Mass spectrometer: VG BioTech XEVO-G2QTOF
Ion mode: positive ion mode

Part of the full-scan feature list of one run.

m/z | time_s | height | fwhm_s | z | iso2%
156.966 | 23 | 1.8e2 | 7 | - | -
161.965 | 23 | 1.5e2 | 3 | - | -
143.961 | 23 | 2.9e2 | 2 | - | -
139.963 | 23 | 2.2e2 | 3 | - | -
186.980 | 23 | 1.6e2 | 1 | - | -
149.930 | 24 | 1.6e2 | 3 | - | -
117.934 | 24 | 4.2e2 | 8 | - | -
142.965 | 24 | 2.3e2 | 2 | - | -
145.956 | 24 | 1.5e2 | 7 | - | -
156.970 | 24 | 1.4e2 | 2 | - | -
158.005 | 25 | 2.2e2 | 2 | - | -
145.929 | 26 | 2.5e2 | 3 | - | -
169.975 | 26 | 1.5e2 | 1 | - | -
182.982 | 26 | 3.5e2 | 4 | - | -
96.960 | 27 | 2.9e2 | 1 | - | -
143.958 | 27 | 4.7e2 | 4 | - | -
171.994 | 27 | 1.4e2 | 3 | - | -
171.145 | 28 | 1.4e2 | 4 | - | -
158.001 | 30 | 3.1e2 | 4 | - | -
145.929 | 30 | 2.8e2 | 15 | - | -
159.972 | 30 | 2.6e2 | 3 | - | -
142.958 | 30 | 1.8e2 | 4 | - | -
159.966 | 31 | 3.3e2 | 5 | - | -
182.986 | 32 | 3.3e2 | 14 | - | -
154.965 | 32 | 1.6e2 | 7 | - | -
113.963 | 32 | 4.5e2 | 10 | - | -
163.937 | 32 | 2.8e2 | 3 | - | -
142.963 | 32 | 1.9e2 | 9 | - | -
171.993 | 33 | 1.5e2 | 3 | - | -
142.960 | 33 | 2.2e2 | 12 | - | -
89.941 | 33 | 1.5e2 | 3 | - | -
159.964 | 33 | 3.2e2 | 3 | - | -
139.962 | 33 | 2.4e2 | 2 | - | -
182.963 | 33 | 2.1e2 | 5 | - | -
130.007 | 33 | 1.9e2 | 3 | - | -
117.934 | 34 | 3.2e2 | 3 | - | -
223.067 | 34 | 1.5e2 | 1 | - | -
147.930 | 35 | 1.4e2 | 9 | - | -
139.967 | 36 | 1.8e2 | 5 | - | -
136.949 | 36 | 1.8e2 | 2 | - | -
169.978 | 36 | 1.3e2 | 2 | - | -
159.967 | 36 | 4.0e2 | 5 | - | -
97.968 | 36 | 2.9e2 | 2 | 1 | -
145.955 | 38 | 2.4e2 | 4 | - | -
146.938 | 38 | 2.1e2 | 4 | - | -
96.961 | 39 | 2.5e2 | 5 | - | -
97.969 | 39 | 2.4e2 | 4 | - | -
171.996 | 39 | 1.4e2 | 5 | - | -
163.940 | 40 | 4.6e2 | 6 | - | -
145.958 | 40 | 1.6e2 | 4 | - | -
117.935 | 40 | 3.7e2 | 8 | - | -
184.990 | 40 | 1.6e2 | 5 | - | -
107.952 | 40 | 2.1e2 | 6 | - | -
154.967 | 41 | 1.6e2 | 6 | - | -
139.965 | 41 | 2.1e2 | 5 | - | -
94.045 | 43 | 5.3e2 | 4 | - | -
203.917 | 43 | 2.8e2 | 4 | - | -
232.919 | 43 | 1.7e2 | 4 | - | -
116.984 | 44 | 7.8e2 | 4 | - | -
314.954 | 44 | 5.7e2 | 4 | - | -
82.537 | 44 | 5.0e2 | 4 | - | -
123.039 | 44 | 1.6e2 | 4 | - | -
68.981 | 45 | 6.8e2 | 4 | - | -
157.014 | 45 | 4.1e2 | 3 | - | -
66.018 | 45 | 3.4e2 | 4 | - | -
100.023 | 45 | 2.6e2 | 4 | - | -
160.991 | 45 | 1.9e2 | 4 | - | -
94.545 | 45 | 1.8e2 | 4 | - | -
214.911 | 45 | 1.4e2 | 4 | - | -
161.129 | 51 | 6.5e2 | 7 | - | -
112.999 | 55 | 6.0e2 | 5 | - | -
335.078 | 55 | 4.0e2 | 6 | - | -
87.044 | 55 | 2.0e2 | 13 | - | -
95.048 | 56 | 8.5e2 | 4 | - | -
69.034 | 56 | 7.6e2 | 6 | - | -
83.049 | 56 | 5.7e2 | 4 | - | -
98.981 | 56 | 5.3e2 | 6 | - | -
121.029 | 56 | 3.5e2 | 5 | - | -
158.052 | 56 | 3.2e2 | 6 | - | -
448.172 | 56 | 2.7e2 | 9 | - | -
497.084 | 58 | 8.8e2 | 5 | - | -
206.101 | 58 | 7.9e2 | 10 | - | -
85.028 | 58 | 7.5e2 | 10 | - | -
495.068 | 58 | 7.0e2 | 7 | - | -
167.082 | 58 | 6.6e2 | 5 | - | -
97.028 | 58 | 6.0e2 | 7 | - | -
251.139 | 58 | 5.9e2 | 7 | - | -
163.060 | 58 | 5.6e2 | 8 | - | -
613.162 | 58 | 5.4e2 | 5 | - | -
175.108 | 58 | 4.8e2 | 5 | - | -
186.998 | 58 | 4.3e2 | 18 | - | -
128.105 | 58 | 3.5e2 | 11 | - | -
175.062 | 58 | 3.1e2 | 6 | - | -
136.061 | 58 | 3.1e2 | 5 | - | -
208.061 | 58 | 2.8e2 | 4 | - | -
659.132 | 58 | 2.8e2 | 5 | - | -
128.070 | 58 | 2.6e2 | 10 | - | -
256.083 | 58 | 2.4e2 | 7 | - | -
229.156 | 58 | 2.3e2 | 8 | - | -
112.050 | 58 | 1.8e2 | 6 | - | -
